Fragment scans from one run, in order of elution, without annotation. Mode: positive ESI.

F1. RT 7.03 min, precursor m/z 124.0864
124.086 ... 1.00
82.068 ... 0.02

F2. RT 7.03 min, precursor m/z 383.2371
381.269 ... 1.00
381.319 ... 0.47
222.186 ... 0.34
217.196 ... 0.31
95.089 ... 0.27
178.942 ... 0.26
365.288 ... 0.23
203.086 ... 0.22
325.277 ... 0.22
189.092 ... 0.19
349.271 ... 0.19
321.239 ... 0.18
161.128 ... 0.17
255.159 ... 0.16
381.192 ... 0.16
381.232 ... 0.16
239.181 ... 0.14
360.319 ... 0.14

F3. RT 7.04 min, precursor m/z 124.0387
124.037 ... 1.00
95.088 ... 0.53
84.041 ... 0.35
81.071 ... 0.32

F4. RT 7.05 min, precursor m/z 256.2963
256.299 ... 1.00
194.204 ... 0.56
88.068 ... 0.51
210.882 ... 0.44
147.113 ... 0.38
222.887 ... 0.38
153.147 ... 0.31

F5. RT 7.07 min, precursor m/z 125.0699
84.044 ... 1.00
107.062 ... 0.76
83.054 ... 0.62
94.062 ... 0.62

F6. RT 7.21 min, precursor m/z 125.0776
107.064 ... 1.00
83.060 ... 0.56
84.046 ... 0.51

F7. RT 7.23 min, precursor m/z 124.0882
124.086 ... 1.00
107.065 ... 0.04
83.061 ... 0.03
84.043 ... 0.03

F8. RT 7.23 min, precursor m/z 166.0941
124.085 ... 1.00
107.060 ... 0.07
147.047 ... 0.06
148.086 ... 0.06

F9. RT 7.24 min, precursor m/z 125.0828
125.087 ... 1.00
109.076 ... 0.10

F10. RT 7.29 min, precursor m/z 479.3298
479.336 ... 1.00
283.184 ... 0.10
283.262 ... 0.09
89.055 ... 0.06
85.101 ... 0.06
98.986 ... 0.06
476.290 ... 0.06
177.113 ... 0.06
269.251 ... 0.06
322.814 ... 0.06
133.082 ... 0.05
267.172 ... 0.05
138.083 ... 0.05
463.351 ... 0.05
81.069 ... 0.05
297.079 ... 0.04
239.150 ... 0.04
241.258 ... 0.04

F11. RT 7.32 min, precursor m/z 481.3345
283.263 ... 1.00
284.268 ... 0.14
177.111 ... 0.13
479.328 ... 0.12
89.060 ... 0.11
133.086 ... 0.08
131.075 ... 0.05
178.119 ... 0.05
285.275 ... 0.04
199.131 ... 0.04
269.259 ... 0.03
124.087 ... 0.03
199.172 ... 0.03
149.133 ... 0.03
173.147 ... 0.03
283.221 ... 0.03
232.948 ... 0.03
240.243 ... 0.03

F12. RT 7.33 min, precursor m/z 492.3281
283.261 ... 1.00
284.266 ... 0.28
89.058 ... 0.14
109.099 ... 0.06
99.115 ... 0.05
85.101 ... 0.04
239.232 ... 0.04
134.088 ... 0.04
490.368 ... 0.04
143.110 ... 0.03
287.146 ... 0.03
327.285 ... 0.03
283.178 ... 0.03
99.079 ... 0.03
285.270 ... 0.03
309.286 ... 0.03
331.178 ... 0.03
415.723 ... 0.03

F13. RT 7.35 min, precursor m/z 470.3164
283.262 ... 1.00
284.266 ... 0.26
95.086 ... 0.13
470.314 ... 0.12
307.218 ... 0.07
397.255 ... 0.07
85.099 ... 0.06
284.235 ... 0.06
303.132 ... 0.06
467.553 ... 0.06
81.070 ... 0.05
239.243 ... 0.05
109.106 ... 0.05
348.722 ... 0.05
89.064 ... 0.04
309.203 ... 0.04
409.249 ... 0.04
221.231 ... 0.04

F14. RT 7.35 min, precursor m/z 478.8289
283.264 ... 1.00
133.086 ... 0.20
284.263 ... 0.17
89.059 ... 0.12
239.235 ... 0.12
177.110 ... 0.07
221.141 ... 0.04
470.317 ... 0.04
188.105 ... 0.04
351.208 ... 0.04
199.168 ... 0.03
284.210 ... 0.03
109.101 ... 0.03
333.189 ... 0.02
406.130 ... 0.02
81.031 ... 0.02
470.842 ... 0.02
477.321 ... 0.02

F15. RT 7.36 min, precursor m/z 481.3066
481.307 ... 1.00
283.262 ... 0.19
284.268 ... 0.05
89.059 ... 0.04
133.083 ... 0.03
177.113 ... 0.02
479.337 ... 0.01
199.129 ... 0.01
470.325 ... 0.01
178.116 ... 0.01
87.045 ... 0.01
333.173 ... 0.01
239.245 ... 0.01
455.334 ... 0.01
95.082 ... 0.01
373.778 ... 0.01
150.961 ... 0.01
99.115 ... 0.01

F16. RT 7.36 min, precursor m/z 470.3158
283.263 ... 1.00
284.268 ... 0.20
470.311 ... 0.10
89.058 ... 0.09
239.238 ... 0.08
166.087 ... 0.08
133.085 ... 0.07
109.099 ... 0.06
177.113 ... 0.05
190.118 ... 0.04
133.067 ... 0.04
377.214 ... 0.04
221.137 ... 0.03
293.135 ... 0.03
207.099 ... 0.03
351.215 ... 0.03
441.284 ... 0.03
83.086 ... 0.03

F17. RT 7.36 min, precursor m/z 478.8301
283.262 ... 1.00
284.266 ... 0.39
89.060 ... 0.23
239.236 ... 0.16
133.089 ... 0.14
470.316 ... 0.14
351.204 ... 0.08
399.177 ... 0.07
232.135 ... 0.07
340.721 ... 0.06
463.259 ... 0.06
90.128 ... 0.06
236.168 ... 0.06
137.134 ... 0.05
470.827 ... 0.05
255.229 ... 0.05
369.269 ... 0.05
188.082 ... 0.05

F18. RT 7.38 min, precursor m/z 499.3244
499.324 ... 1.00
283.262 ... 0.11
284.270 ... 0.05
191.177 ... 0.03
225.078 ... 0.03
492.320 ... 0.03
381.299 ... 0.03
496.333 ... 0.02
376.293 ... 0.02
119.085 ... 0.02
321.278 ... 0.02
262.269 ... 0.02
358.147 ... 0.02
437.188 ... 0.02
497.336 ... 0.02
163.145 ... 0.02
177.167 ... 0.02
301.297 ... 0.02

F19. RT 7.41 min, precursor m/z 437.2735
437.280 ... 1.00
98.984 ... 0.46
283.263 ... 0.39
377.271 ... 0.15
284.264 ... 0.13
133.086 ... 0.12
199.174 ... 0.12
353.148 ... 0.10
83.083 ... 0.09
435.364 ... 0.08
177.115 ... 0.07
366.008 ... 0.07
434.275 ... 0.07
139.144 ... 0.06
186.221 ... 0.06
221.203 ... 0.06
421.347 ... 0.06
165.086 ... 0.05

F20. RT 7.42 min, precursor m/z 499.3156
261.221 ... 1.00
497.340 ... 0.94
122.062 ... 0.73
155.100 ... 0.63
80.053 ... 0.61
261.252 ... 0.61
285.235 ... 0.61
93.068 ... 0.59
153.102 ... 0.55
263.240 ... 0.53
296.135 ... 0.51
188.094 ... 0.47
173.131 ... 0.45
441.330 ... 0.45
83.083 ... 0.43
456.359 ... 0.43
455.734 ... 0.41
379.329 ... 0.39

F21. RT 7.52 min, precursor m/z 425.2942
425.289 ... 1.00
145.037 ... 0.07
124.082 ... 0.06
171.137 ... 0.06
117.090 ... 0.06
123.117 ... 0.06
81.067 ... 0.05
268.206 ... 0.05
363.022 ... 0.05
177.163 ... 0.04
406.333 ... 0.03

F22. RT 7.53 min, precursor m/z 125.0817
125.079 ... 1.00
83.060 ... 0.13

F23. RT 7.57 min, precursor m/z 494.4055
283.264 ... 1.00
284.267 ... 0.20
477.381 ... 0.09
478.381 ... 0.04
285.268 ... 0.03
494.406 ... 0.02

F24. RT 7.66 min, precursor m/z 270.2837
133.099 ... 1.00
253.182 ... 1.00
268.261 ... 1.00
241.106 ... 0.93
85.097 ... 0.70

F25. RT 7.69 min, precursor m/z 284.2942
284.297 ... 1.00
89.061 ... 0.15
195.172 ... 0.10
101.059 ... 0.10
102.099 ... 0.07
139.110 ... 0.06
185.168 ... 0.06
93.068 ... 0.05
99.082 ... 0.05
143.106 ... 0.05
213.184 ... 0.05
97.065 ... 0.04
222.892 ... 0.04
223.203 ... 0.04
133.085 ... 0.04
171.136 ... 0.04
247.240 ... 0.04
282.249 ... 0.04

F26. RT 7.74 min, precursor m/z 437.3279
437.327 ... 1.00
98.983 ... 0.97
83.016 ... 0.07
221.119 ... 0.07
80.970 ... 0.06
327.257 ... 0.06
267.169 ... 0.06
435.181 ... 0.06
295.207 ... 0.05
123.120 ... 0.05
435.231 ... 0.05
435.277 ... 0.05
93.069 ... 0.04
375.319 ... 0.04

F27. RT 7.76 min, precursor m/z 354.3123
331.306 ... 1.00
332.304 ... 0.50
313.286 ... 0.20
349.320 ... 0.15
145.103 ... 0.11
79.020 ... 0.11
99.062 ... 0.10
147.081 ... 0.09
338.344 ... 0.08
350.318 ... 0.08
125.130 ... 0.08
135.083 ... 0.07
352.328 ... 0.07
121.069 ... 0.07
326.064 ... 0.07
333.295 ... 0.06
77.007 ... 0.06
131.089 ... 0.06

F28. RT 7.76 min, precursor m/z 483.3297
481.349 ... 1.00
483.326 ... 0.71
303.241 ... 0.09
154.163 ... 0.09
130.078 ... 0.08
239.219 ... 0.08
267.139 ... 0.06
126.136 ... 0.06
199.156 ... 0.05

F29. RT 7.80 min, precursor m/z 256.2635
256.265 ... 1.00
137.097 ... 0.09
100.067 ... 0.06
232.899 ... 0.06
97.099 ... 0.06
219.189 ... 0.06
149.134 ... 0.05
223.869 ... 0.05
214.103 ... 0.05
195.008 ... 0.04

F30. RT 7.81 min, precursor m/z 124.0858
124.087 ... 1.00
83.059 ... 0.03
122.066 ... 0.02

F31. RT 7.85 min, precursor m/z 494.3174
311.294 ... 1.00
312.297 ... 0.28
89.058 ... 0.17
133.085 ... 0.15
227.196 ... 0.14
177.112 ... 0.13
298.286 ... 0.10
187.102 ... 0.08
173.145 ... 0.07
362.715 ... 0.07
117.095 ... 0.07
362.226 ... 0.07
98.984 ... 0.06
252.130 ... 0.05
178.114 ... 0.05
224.013 ... 0.05
295.141 ... 0.05
353.223 ... 0.05

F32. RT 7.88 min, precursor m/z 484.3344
311.294 ... 1.00
312.295 ... 0.48
481.264 ... 0.20
333.185 ... 0.17
133.085 ... 0.15
93.072 ... 0.11
188.103 ... 0.11
115.111 ... 0.11
232.125 ... 0.11
185.134 ... 0.10
311.255 ... 0.09
181.156 ... 0.08
267.265 ... 0.08
398.322 ... 0.08
283.176 ... 0.08
144.075 ... 0.07
177.111 ... 0.07
228.207 ... 0.07

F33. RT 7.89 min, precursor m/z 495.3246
495.323 ... 1.00
311.294 ... 0.49
312.298 ... 0.13
89.059 ... 0.11
133.085 ... 0.11
177.112 ... 0.07
221.136 ... 0.02
175.099 ... 0.02
265.166 ... 0.02
188.107 ... 0.02
97.102 ... 0.02
134.091 ... 0.02
267.268 ... 0.02
313.303 ... 0.02
131.069 ... 0.02
484.324 ... 0.01
98.986 ... 0.01
117.092 ... 0.01

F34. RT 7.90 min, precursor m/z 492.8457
311.294 ... 1.00
312.298 ... 0.30
133.088 ... 0.14
89.060 ... 0.07
177.112 ... 0.07
324.259 ... 0.06
124.076 ... 0.05
265.166 ... 0.03
327.200 ... 0.03
367.703 ... 0.03
283.260 ... 0.03
393.670 ... 0.03
123.112 ... 0.03
311.246 ... 0.03
351.192 ... 0.03
98.982 ... 0.03
268.267 ... 0.03
95.082 ... 0.03

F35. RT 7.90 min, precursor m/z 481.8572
311.293 ... 1.00
312.297 ... 0.38
89.061 ... 0.16
188.102 ... 0.11
480.304 ... 0.10
480.257 ... 0.10
177.118 ... 0.10
463.408 ... 0.09
85.101 ... 0.08
133.084 ... 0.07
479.267 ... 0.06
353.223 ... 0.06
267.268 ... 0.06
87.042 ... 0.06
191.092 ... 0.05
162.056 ... 0.05
421.226 ... 0.05
283.177 ... 0.04

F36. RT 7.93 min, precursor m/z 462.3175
311.296 ... 1.00
312.295 ... 0.23
95.087 ... 0.17
177.105 ... 0.15
333.186 ... 0.14
85.103 ... 0.13
133.088 ... 0.13
267.270 ... 0.13
152.080 ... 0.11
81.068 ... 0.11
83.084 ... 0.11
89.062 ... 0.10
265.012 ... 0.09
420.388 ... 0.09
460.473 ... 0.09
189.099 ... 0.08
396.233 ... 0.08
139.153 ... 0.07

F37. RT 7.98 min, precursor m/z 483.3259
483.328 ... 1.00
133.029 ... 0.12
272.216 ... 0.12
481.260 ... 0.12
481.352 ... 0.10
117.092 ... 0.09
227.198 ... 0.07
397.173 ... 0.07
227.221 ... 0.07
413.247 ... 0.07
465.334 ... 0.07
97.102 ... 0.06
480.556 ... 0.06
179.048 ... 0.06
221.153 ... 0.06
311.297 ... 0.06
481.553 ... 0.06
480.011 ... 0.06

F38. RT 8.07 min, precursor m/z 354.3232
331.304 ... 1.00
354.322 ... 0.55
332.301 ... 0.28
129.072 ... 0.22
314.294 ... 0.21
139.078 ... 0.18
313.289 ... 0.14
131.088 ... 0.12
350.316 ... 0.12
75.029 ... 0.10
79.020 ... 0.10
333.317 ... 0.10
117.072 ... 0.09
95.082 ... 0.08
336.262 ... 0.07
314.332 ... 0.07
331.220 ... 0.07
191.145 ... 0.06

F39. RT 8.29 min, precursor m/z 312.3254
312.328 ... 1.00
113.060 ... 0.05
270.276 ... 0.05
292.323 ... 0.05
255.090 ... 0.04
135.120 ... 0.04
268.308 ... 0.04
310.314 ... 0.04
144.137 ... 0.03
308.900 ... 0.03

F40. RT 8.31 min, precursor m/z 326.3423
326.344 ... 1.00
284.298 ... 0.24
148.075 ... 0.12
161.087 ... 0.08
115.034 ... 0.07
247.240 ... 0.07
268.715 ... 0.07
283.323 ... 0.07
261.893 ... 0.07
285.278 ... 0.07
130.121 ... 0.06
221.219 ... 0.06

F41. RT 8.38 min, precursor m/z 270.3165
270.317 ... 1.00
85.102 ... 0.14
147.022 ... 0.08
124.086 ... 0.07
243.115 ... 0.06
212.082 ... 0.05
151.115 ... 0.05

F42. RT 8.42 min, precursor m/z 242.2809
85.101 ... 1.00
236.880 ... 0.34
102.091 ... 0.33
180.049 ... 0.32

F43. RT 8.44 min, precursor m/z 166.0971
166.099 ... 1.00
124.087 ... 0.84
125.091 ... 0.11
147.094 ... 0.09
124.061 ... 0.08
151.061 ... 0.06

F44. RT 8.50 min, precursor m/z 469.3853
469.390 ... 1.00
467.336 ... 0.38
466.539 ... 0.23
467.538 ... 0.21
467.284 ... 0.12
303.134 ... 0.09
239.144 ... 0.07
109.103 ... 0.07
174.993 ... 0.07
211.201 ... 0.07
423.359 ... 0.05
421.385 ... 0.05
466.794 ... 0.05
407.240 ... 0.05
123.122 ... 0.05
208.062 ... 0.04
466.480 ... 0.04
303.052 ... 0.04

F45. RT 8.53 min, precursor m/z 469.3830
469.389 ... 1.00
466.535 ... 0.16
467.540 ... 0.08
467.231 ... 0.05
385.127 ... 0.04
467.269 ... 0.04
467.349 ... 0.04
466.360 ... 0.03
467.315 ... 0.03
246.162 ... 0.03
95.086 ... 0.03
347.222 ... 0.03
253.976 ... 0.03
343.279 ... 0.02
235.048 ... 0.02
222.135 ... 0.02

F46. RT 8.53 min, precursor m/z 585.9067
227.199 ... 1.00
228.205 ... 0.16
215.122 ... 0.15
172.118 ... 0.13
175.127 ... 0.13
574.868 ... 0.13
583.465 ... 0.13
157.121 ... 0.12
255.226 ... 0.11
147.050 ... 0.10
419.234 ... 0.10
115.075 ... 0.10
233.179 ... 0.10
565.594 ... 0.10
475.224 ... 0.09
583.393 ... 0.09
82.034 ... 0.09
195.150 ... 0.08

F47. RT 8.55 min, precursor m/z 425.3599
425.358 ... 1.00
409.100 ... 0.11
83.086 ... 0.08
270.314 ... 0.08
384.734 ... 0.07
406.364 ... 0.07
248.242 ... 0.06
309.339 ... 0.06
423.240 ... 0.06
212.131 ... 0.06
407.124 ... 0.05
362.173 ... 0.05

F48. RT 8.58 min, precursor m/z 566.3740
566.371 ... 1.00
227.200 ... 0.25
283.269 ... 0.15
310.311 ... 0.11
90.061 ... 0.06
511.516 ... 0.06
305.206 ... 0.05
228.208 ... 0.05
563.897 ... 0.04
380.157 ... 0.04
532.787 ... 0.04
117.096 ... 0.04
177.112 ... 0.04
215.125 ... 0.04
531.289 ... 0.04
562.474 ... 0.04
282.281 ... 0.04
309.274 ... 0.04

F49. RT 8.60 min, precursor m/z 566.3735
566.373 ... 1.00
227.202 ... 0.16
265.258 ... 0.12
282.289 ... 0.10
310.311 ... 0.08
564.385 ... 0.08
149.134 ... 0.07
311.307 ... 0.06
267.233 ... 0.05
446.226 ... 0.05
283.275 ... 0.05
89.057 ... 0.04
316.289 ... 0.04
142.085 ... 0.04
399.273 ... 0.04
563.909 ... 0.04
199.175 ... 0.04
207.115 ... 0.04

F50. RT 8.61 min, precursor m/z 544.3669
544.366 ... 1.00
227.201 ... 0.42
175.133 ... 0.18
199.171 ... 0.15
541.371 ... 0.14
89.061 ... 0.11
117.091 ... 0.10
88.047 ... 0.09
509.419 ... 0.09
118.050 ... 0.08
500.715 ... 0.08
107.084 ... 0.08
228.204 ... 0.07
184.174 ... 0.06
175.097 ... 0.06
508.551 ... 0.06
467.809 ... 0.06
509.035 ... 0.06

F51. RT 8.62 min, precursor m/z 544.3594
544.362 ... 1.00
227.200 ... 0.38
124.087 ... 0.24
541.365 ... 0.22
183.175 ... 0.18
191.079 ... 0.17
485.324 ... 0.17
542.363 ... 0.17
157.100 ... 0.16
542.582 ... 0.15
186.128 ... 0.15
541.541 ... 0.15
108.087 ... 0.14
95.087 ... 0.14
133.082 ... 0.13
314.215 ... 0.13
228.999 ... 0.12
541.428 ... 0.12

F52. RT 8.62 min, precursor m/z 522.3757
227.206 ... 1.00
89.059 ... 0.30
200.014 ... 0.20
295.241 ... 0.17
364.282 ... 0.17
520.570 ... 0.15
228.204 ... 0.14
181.950 ... 0.14
506.381 ... 0.14
520.074 ... 0.14
151.043 ... 0.13
466.532 ... 0.13
219.138 ... 0.12
255.227 ... 0.12
347.235 ... 0.12
355.250 ... 0.12
485.116 ... 0.12

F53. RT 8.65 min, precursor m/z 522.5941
522.600 ... 1.00
227.199 ... 0.26
520.577 ... 0.25
190.900 ... 0.19
285.817 ... 0.10
199.158 ... 0.10
137.131 ... 0.09
118.060 ... 0.08
178.114 ... 0.08
187.065 ... 0.07
459.408 ... 0.07
189.105 ... 0.07
279.136 ... 0.07
464.506 ... 0.07
418.992 ... 0.06
421.183 ... 0.06
213.147 ... 0.05
228.197 ... 0.05

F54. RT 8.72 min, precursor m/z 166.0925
124.086 ... 1.00
122.066 ... 0.12
125.093 ... 0.10
134.059 ... 0.10
124.065 ... 0.08
148.085 ... 0.08

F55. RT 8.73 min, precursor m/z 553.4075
553.411 ... 1.00
117.091 ... 0.19
550.640 ... 0.18
115.076 ... 0.13
296.259 ... 0.12
175.135 ... 0.09
87.047 ... 0.09
233.182 ... 0.08
390.264 ... 0.08
176.137 ... 0.07
551.526 ... 0.07
157.121 ... 0.06
137.102 ... 0.06
311.297 ... 0.06
312.299 ... 0.06
117.040 ... 0.05
509.516 ... 0.05
229.143 ... 0.05

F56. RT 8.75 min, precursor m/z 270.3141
270.317 ... 1.00
230.138 ... 0.11
110.098 ... 0.10
156.008 ... 0.08
167.048 ... 0.08
189.110 ... 0.07
225.218 ... 0.06
155.108 ... 0.06

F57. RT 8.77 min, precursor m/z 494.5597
492.495 ... 1.00
172.082 ... 0.81
98.985 ... 0.78
267.168 ... 0.75
284.804 ... 0.75
117.923 ... 0.72
435.353 ... 0.72
99.082 ... 0.69
479.735 ... 0.64
116.993 ... 0.61
291.212 ... 0.61
287.146 ... 0.58
97.101 ... 0.56
271.316 ... 0.56
491.299 ... 0.53
458.969 ... 0.50
203.131 ... 0.47
268.783 ... 0.44

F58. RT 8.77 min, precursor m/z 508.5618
256.268 ... 1.00
505.343 ... 0.69
457.350 ... 0.57
311.313 ... 0.46
492.090 ... 0.40
473.459 ... 0.37
293.138 ... 0.34
121.097 ... 0.33
333.356 ... 0.33
505.420 ... 0.33
390.871 ... 0.31
165.116 ... 0.30
489.110 ... 0.28
349.160 ... 0.27
504.413 ... 0.27

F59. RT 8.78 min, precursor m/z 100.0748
100.075 ... 1.00
98.984 ... 0.80
100.038 ... 0.19

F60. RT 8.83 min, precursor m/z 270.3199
270.317 ... 1.00
135.117 ... 0.09
108.047 ... 0.06
80.948 ... 0.05
121.100 ... 0.04
251.202 ... 0.04

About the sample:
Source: Homo sapiens
MS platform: maXis impact HD
Material: stool (fecal swab)
Extract: 90% ethanol-water
Method: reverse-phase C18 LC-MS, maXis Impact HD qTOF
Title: American Gut Phase 1 - Metabolomics
Accession: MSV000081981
